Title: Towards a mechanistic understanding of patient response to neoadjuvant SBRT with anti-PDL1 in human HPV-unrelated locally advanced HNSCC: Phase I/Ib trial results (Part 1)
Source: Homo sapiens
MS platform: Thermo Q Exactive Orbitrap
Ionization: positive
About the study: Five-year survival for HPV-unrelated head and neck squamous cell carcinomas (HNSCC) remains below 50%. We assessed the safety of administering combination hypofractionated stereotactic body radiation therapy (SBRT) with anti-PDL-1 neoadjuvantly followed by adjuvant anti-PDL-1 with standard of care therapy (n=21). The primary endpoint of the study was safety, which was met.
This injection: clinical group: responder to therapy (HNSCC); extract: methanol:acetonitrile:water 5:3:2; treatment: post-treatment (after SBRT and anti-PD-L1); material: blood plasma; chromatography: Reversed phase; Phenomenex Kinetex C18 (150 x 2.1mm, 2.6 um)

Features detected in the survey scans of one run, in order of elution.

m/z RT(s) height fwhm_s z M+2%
114.103 142 7.3e3 4 - -
169.108 142 6.8e3 3 - -
160.080 142 6.2e3 3 - -
206.058 142 5.6e3 3 - -
156.102 142 9.1e3 15 - -
124.063 142 8.8e3 12 - -
299.062 142 7.4e3 18 - -
111.067 142 7.1e3 3 - -
140.126 142 6.7e3 11 - -
147.079 142 6.7e3 7 - -
315.093 142 6.4e3 7 - -
159.084 142 6.2e3 8 - -
143.045 142 6.2e3 3 - -
429.088 142 5.8e3 7 - -
130.098 142 5.8e3 4 - -
326.378 143 2.2e4 3 - -
356.070 143 7.2e3 16 - -
115.095 143 6.6e3 3 - -
812.613 143 7.8e3 3 - -
241.074 143 6.5e3 2 - -
127.061 143 5.4e3 4 - -
754.535 143 5.3e3 3 - -
122.084 143 5.2e3 3 - -
136.076 144 1.4e4 3 - -
595.156 144 9.7e3 21 - -
196.119 144 8.3e3 17 - -
256.263 144 8.0e3 18 - -
126.074 144 7.5e3 2 - -
194.092 144 7.2e3 8 - -
115.076 144 7.1e3 7 - -
182.081 144 6.9e3 6 - -
156.065 144 9.4e3 17 - -
374.098 144 9.1e3 22 - -
248.059 144 8.3e3 10 - -
118.065 144 8.2e3 11 - -
68.050 145 1.5e5 12 - -
85.068 145 1.3e4 7 - -
185.941 145 1.2e4 21 - -
611.167 145 1.0e4 11 - -
168.065 145 8.9e3 30 - -
116.046 145 8.4e3 11 - -
110.084 145 8.2e3 12 - -
167.082 145 6.5e3 6 - -
109.064 145 5.9e3 6 - -
157.080 145 5.5e3 4 - -
665.350 145 3.2e5 2 1 9
74.061 145 2.7e5 24 - -
84.045 145 1.9e5 20 1 -
681.324 145 4.3e4 2 - -
688.426 145 4.0e4 2 - -
284.331 145 2.0e4 3 - -
132.987 145 1.0e4 27 - -
141.053 145 9.4e3 11 - -
86.037 145 5.7e3 8 - -
232.119 146 9.0e3 6 - -
228.232 146 7.4e3 13 - -
82.639 146 2.2e4 5 - -
83.486 146 2.0e4 5 - -
136.076 147 1.1e4 2 - -
307.274 147 4.6e4 2 - -
493.277 147 9.5e3 2 - -
120.081 147 9.0e3 3 - -
831.568 147 7.6e3 3 - -
131.534 147 6.4e3 3 - -
105.043 148 1.4e5 4 - -
90.977 148 5.8e4 10 - -
146.117 148 4.9e4 2 - -
343.295 148 3.0e4 9 1 -
94.066 148 2.5e4 3 - -
108.081 148 2.2e4 6 - -
122.925 148 2.1e4 4 - -
112.896 148 2.1e4 3 - -
156.042 148 1.9e4 4 - -
83.040 148 1.8e4 12 - -
253.227 148 1.7e4 3 - -
121.975 148 1.6e4 35 - -
488.321 148 1.5e4 3 - -
132.003 148 1.2e4 4 - -
153.139 148 9.4e3 5 - -
556.173 148 9.2e3 8 - -
129.139 148 8.9e3 5 - -
136.112 148 8.4e3 6 - -
133.051 148 7.9e3 5 - -
752.557 148 7.7e3 6 - -
192.124 148 7.2e3 7 - -
119.082 148 7.0e3 3 - -
135.003 148 1.6e4 23 - -
370.295 148 9.7e3 2 - -
429.089 148 7.7e3 5 - -
241.105 148 6.6e3 3 - -
702.562 148 6.4e3 2 - -
82.638 149 1.7e4 7 - -
465.128 149 1.1e4 22 - -
207.033 149 9.7e3 17 - -
213.142 149 6.6e3 2 - -
814.687 149 1.2e4 8 - -
750.590 149 8.9e3 6 - -
391.284 149 8.5e3 16 - -
776.606 149 7.3e3 5 - -
169.086 149 7.1e3 6 - -
365.277 149 7.1e3 4 - -
536.165 149 6.7e3 3 - -
127.106 149 5.7e3 5 - -
610.184 150 2.0e4 12 - -
796.523 150 1.3e4 6 - -
152.071 150 1.2e4 19 - -
181.026 150 1.1e4 27 - -
112.040 150 8.9e3 20 - -
124.076 150 7.6e3 3 - -
184.957 150 6.4e3 6 - -
128.045 150 1.2e4 17 - -
136.076 150 1.2e4 5 - -
214.108 150 6.6e3 3 - -
186.087 151 1.1e4 16 - -
115.076 151 8.0e3 3 - -
103.087 151 7.3e3 3 - -
73.049 151 9.6e3 24 - -
136.083 151 9.0e3 4 - -
248.059 151 8.3e3 9 - -
160.080 151 6.6e3 5 - -
390.112 152 9.0e3 21 - -
611.186 152 8.6e3 5 - -
133.051 152 8.5e3 4 - -
158.056 152 8.0e3 4 - -
85.062 152 7.1e3 4 - -
114.043 152 6.7e3 2 - -
207.033 152 6.5e3 5 - -
127.062 152 6.0e3 3 - -
654.331 152 1.0e5 2 1 -
637.305 152 5.2e4 2 - -
659.287 152 2.9e4 2 - -
682.363 152 2.6e4 2 - -
240.232 152 1.4e4 22 - -
224.067 152 1.1e4 28 - -
360.362 152 9.0e3 2 - -
161.078 152 6.3e3 3 - -
109.064 153 8.8e3 3 - -
170.096 153 8.5e3 11 - -
140.126 153 7.0e3 5 - -
136.075 153 1.1e4 12 - -
611.166 153 1.0e4 6 - -
126.074 154 9.7e3 12 - -
66.035 154 7.6e3 8 - -
118.061 154 6.7e3 5 - -
705.583 154 9.8e3 5 - -
840.522 154 9.7e3 14 - -
802.534 154 8.5e3 4 - -
219.123 154 8.5e3 5 - -
782.060 154 8.0e3 5 - -
182.081 154 7.8e3 5 - -
812.613 154 6.8e3 4 - -
83.040 155 2.1e4 10 - -
160.097 155 9.2e3 18 - -
145.097 155 8.8e3 24 - -
281.052 155 8.6e3 7 - -
315.093 155 6.7e3 4 - -
360.323 155 1.2e4 4 - -
771.570 155 9.0e3 13 - -
675.676 155 7.0e4 3 1 -
430.389 155 1.6e4 3 - -
838.509 155 1.5e4 22 - -
169.145 155 1.0e4 4 - -
798.539 155 7.7e3 4 - -
179.129 155 7.5e3 5 - -
538.149 155 6.9e3 7 - -
119.082 156 1.0e4 6 - -
192.101 156 7.2e3 8 - -
321.315 156 2.1e4 3 - -
600.468 156 1.6e4 4 - -
874.515 156 1.5e4 2 - -
312.326 156 1.4e4 4 - -
390.112 156 8.8e3 3 - -
428.373 157 4.2e4 3 1 -
556.442 157 2.4e4 2 - -
736.574 157 8.3e3 8 - -
81.018 157 7.9e3 5 - -
750.590 157 6.6e3 3 - -
109.102 157 6.4e3 2 - -
512.415 157 2.0e4 3 - -
468.389 158 2.2e4 2 - -
424.363 158 2.1e4 2 - -
380.337 158 2.0e4 3 - -
73.077 158 1.1e4 18 - -
110.084 158 1.1e4 9 - -
227.154 158 9.8e3 5 - -
127.039 159 7.9e4 31 - -
129.046 159 1.1e4 25 - -
595.136 159 1.1e4 27 - -
341.266 159 8.9e3 2 - -
86.037 159 8.9e3 12 - -
111.056 159 7.6e4 30 - -
336.311 159 1.2e4 3 - -
156.065 159 1.0e4 21 - -
256.263 159 9.1e3 11 - -
269.211 159 9.0e3 5 - -
196.119 159 6.5e3 3 - -
192.101 160 8.0e3 7 - -
299.061 160 5.8e3 3 - -
377.326 160 1.3e4 7 - -
156.042 160 2.7e4 2 - -
